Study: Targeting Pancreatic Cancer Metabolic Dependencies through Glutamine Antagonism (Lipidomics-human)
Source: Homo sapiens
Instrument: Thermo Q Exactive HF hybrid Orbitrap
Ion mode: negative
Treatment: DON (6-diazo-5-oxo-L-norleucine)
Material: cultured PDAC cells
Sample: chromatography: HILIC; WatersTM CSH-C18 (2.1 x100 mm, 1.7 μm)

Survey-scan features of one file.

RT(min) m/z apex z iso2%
7.84 233.077 5.1e5 1 -
7.86 130.086 1.7e7 - -
7.88 137.103 2.3e6 - -
7.91 144.029 1.3e6 1 -
7.91 82.029 2.6e5 - -
7.93 126.018 1.4e6 1 -
7.93 203.066 4.7e5 1 -
7.95 126.904 5.1e5 - -
7.99 146.045 5.6e6 1 -
7.99 116.034 3.3e5 - -
8.02 74.023 2.4e5 - -
8.02 98.023 1.4e5 - -
8.09 100.932 2.8e5 - -
8.11 148.043 3.2e6 1 2
8.11 194.905 2.6e6 - -
8.11 154.056 1.2e6 - -
8.11 272.882 1.7e5 - -
8.14 116.927 3.3e6 - -
8.19 203.082 4.1e6 1 -
8.19 195.905 3.2e5 - -
8.21 117.927 3.1e5 - -
8.21 225.064 1.9e5 1 -
8.31 107.035 2.1e5 - -
8.31 155.045 1.7e5 1 -
8.36 154.946 5.5e5 - -
8.38 172.957 1.1e6 - -
8.40 95.979 1.6e5 - -
8.42 242.077 2.7e5 1 -
8.45 151.025 4.1e5 1 -
8.45 74.992 2.1e5 - -
8.52 170.056 2.3e5 1 -
8.56 156.942 1.9e5 - -
8.72 143.076 1.5e5 - -
8.77 143.014 2.4e5 - -
8.79 269.054 1.0e6 1 21
8.79 106.040 5.8e5 - -
8.79 143.075 2.8e5 1 -
8.81 165.027 3.5e5 - -
8.81 351.012 1.7e5 1 4
8.83 143.045 1.5e7 1 -
8.83 233.077 1.1e7 1 1
8.83 296.073 6.0e6 - -
8.83 115.050 1.8e6 1 -
8.83 255.059 3.0e5 1 -
8.86 125.034 2.3e6 1 -
8.86 87.055 3.8e5 1 -
8.86 107.035 1.8e5 - -
8.90 143.014 2.8e5 1 -
8.90 233.013 1.4e5 - -
8.92 297.076 3.6e5 - -
8.94 143.076 2.1e5 - -
8.94 116.047 1.6e5 - -
8.99 116.070 1.0e7 1 -
8.99 122.084 1.2e6 - -
9.05 116.048 1.8e5 1 -
9.10 105.018 5.0e5 - -
9.14 118.917 4.9e5 - -
9.21 106.040 3.2e5 - -
9.25 114.055 4.6e6 1 -
9.25 120.069 7.9e5 - -
9.25 283.068 6.4e5 1 -
9.45 287.052 2.6e6 1 1
9.45 111.019 1.7e6 1 -
9.45 202.048 6.8e5 - -
9.45 354.031 3.9e5 1 5
9.45 236.023 2.0e5 1 -
9.48 383.121 6.1e5 1 2
9.48 180.022 3.3e5 1 -
9.48 163.039 1.4e5 1 -
9.51 180.066 1.8e7 1 -
9.51 190.093 3.3e6 - -
9.51 194.905 2.7e6 - -
9.51 265.043 1.6e5 1 -
9.53 195.905 2.8e5 - -
9.53 217.990 1.4e5 1 -
9.55 135.029 1.4e6 1 -
9.55 180.023 2.5e5 - -
9.55 180.110 2.0e5 1 -
9.57 272.882 1.6e5 - -
9.62 172.957 1.3e6 - -
9.62 154.946 6.1e5 - -
9.64 117.927 2.4e5 - -
9.75 211.001 2.8e6 1 1
9.75 245.043 1.3e6 1 1
9.82 156.942 1.4e5 - -
9.86 367.104 2.2e5 1 -
9.88 71.013 2.6e5 - -
9.93 118.917 4.9e5 - -
9.93 123.901 2.9e5 - -
9.93 179.055 2.0e5 - -
9.93 89.023 1.8e5 - -
9.95 217.029 6.2e5 - -
9.95 74.993 3.2e5 - -
10.03 167.836 6.7e5 - -
10.05 169.833 8.0e5 - -
10.05 170.871 3.3e5 - -
10.05 172.870 2.7e5 - -
10.05 172.787 2.3e5 - -
10.05 168.874 2.0e5 - -
10.07 197.807 2.3e5 - -
10.07 195.810 1.6e5 - -
10.09 172.871 4.5e5 - -
10.09 212.785 1.8e5 - -
10.12 170.792 5.6e5 - -
10.12 214.782 4.6e5 - -
10.12 216.779 4.0e5 1 33
10.12 174.786 2.2e5 - -
10.14 172.830 2.7e7 1 48
10.14 168.835 2.1e7 - -
10.14 134.893 1.0e7 - -
10.14 136.890 3.7e6 - -
10.14 171.833 1.3e6 - -
10.14 135.893 9.5e5 - -
10.14 175.827 4.0e5 - -
10.14 178.822 1.7e5 - -
10.16 215.032 2.1e6 - -
10.16 131.888 3.3e5 - -
10.16 132.899 2.8e5 - -
10.16 137.890 2.7e5 - -
10.16 174.868 2.1e5 - -
10.16 174.785 2.0e5 - -
10.18 170.791 4.9e5 1 93
10.18 283.029 1.5e5 - -
10.18 230.903 1.4e5 - -
10.21 126.902 2.1e5 - -
10.21 170.790 1.7e5 1 -
10.21 159.904 1.6e5 - -
10.24 130.888 1.1e7 1 43
10.24 128.891 9.5e6 1 -
10.24 155.910 1.8e6 1 73
10.24 208.934 1.5e6 - -
10.24 92.927 1.2e6 - -
10.24 144.868 7.4e5 - -
10.24 146.865 7.4e5 - -
10.24 258.920 6.8e5 - -
10.24 132.866 6.6e5 - -
10.24 94.924 6.5e5 - -
10.24 312.907 5.4e5 1 32
10.24 170.872 5.4e5 - -
10.24 330.918 4.5e5 1 38
10.24 232.924 4.3e5 - -
10.24 210.931 4.0e5 - -
10.24 286.911 3.6e5 - -
10.24 198.953 1.9e5 - -
10.24 194.905 1.8e5 - -
10.24 288.908 1.5e5 - -
10.24 311.911 1.4e5 - -
10.26 217.047 7.8e5 1 24
10.26 134.882 3.9e5 1 5
10.28 96.968 1.6e6 - -
10.28 98.965 5.2e5 - -
10.28 134.864 4.1e5 - -
10.28 112.984 3.2e5 - -
10.30 178.873 3.5e5 1 30
10.30 136.861 1.5e5 - -
10.33 182.929 1.6e5 - -
10.35 170.832 3.3e7 - -
10.35 176.825 3.0e6 - -
10.35 168.875 3.5e5 - -
10.35 174.869 2.2e5 - -
10.39 98.948 7.5e5 - -
10.39 181.071 4.1e5 1 -
10.39 172.789 3.8e5 - -
10.39 170.873 3.6e5 - -
10.44 167.836 5.7e5 - -
10.46 211.000 1.0e6 1 -
10.46 169.833 6.9e5 - -
10.46 74.992 3.3e5 1 -
10.48 170.871 1.8e5 - -
10.48 100.945 1.5e5 - -
10.53 172.790 1.6e5 - -
10.59 166.053 2.7e5 - -
10.59 170.793 1.6e5 - -
10.62 106.040 1.7e5 - -
10.64 116.927 1.0e6 - -
10.64 194.905 2.6e5 - -
10.68 82.953 1.1e6 - -
10.68 84.950 3.8e5 - -
10.71 251.917 6.9e5 1 -
10.71 172.957 2.4e5 - -
10.74 215.032 3.6e6 1 34
10.74 253.914 8.8e5 1 49
10.74 346.055 4.0e5 1 -
10.76 347.074 2.5e5 1 23
10.79 118.073 3.1e5 1 -
10.81 118.026 2.8e5 - -
10.81 374.092 1.7e5 - -
10.83 259.090 4.9e5 1 -
10.83 123.901 4.6e5 - -
10.83 318.095 4.5e5 1 -
10.86 118.050 1.9e7 1 -
10.86 298.114 3.5e6 1 1
10.86 171.005 2.3e6 1 -
10.86 74.023 1.2e6 1 -
10.86 123.060 1.2e6 - -
10.86 430.155 5.4e5 1 3
10.86 256.095 3.4e5 1 -
10.86 174.007 3.0e5 1 -
10.86 197.021 2.5e5 1 -
10.86 72.008 2.4e5 - -
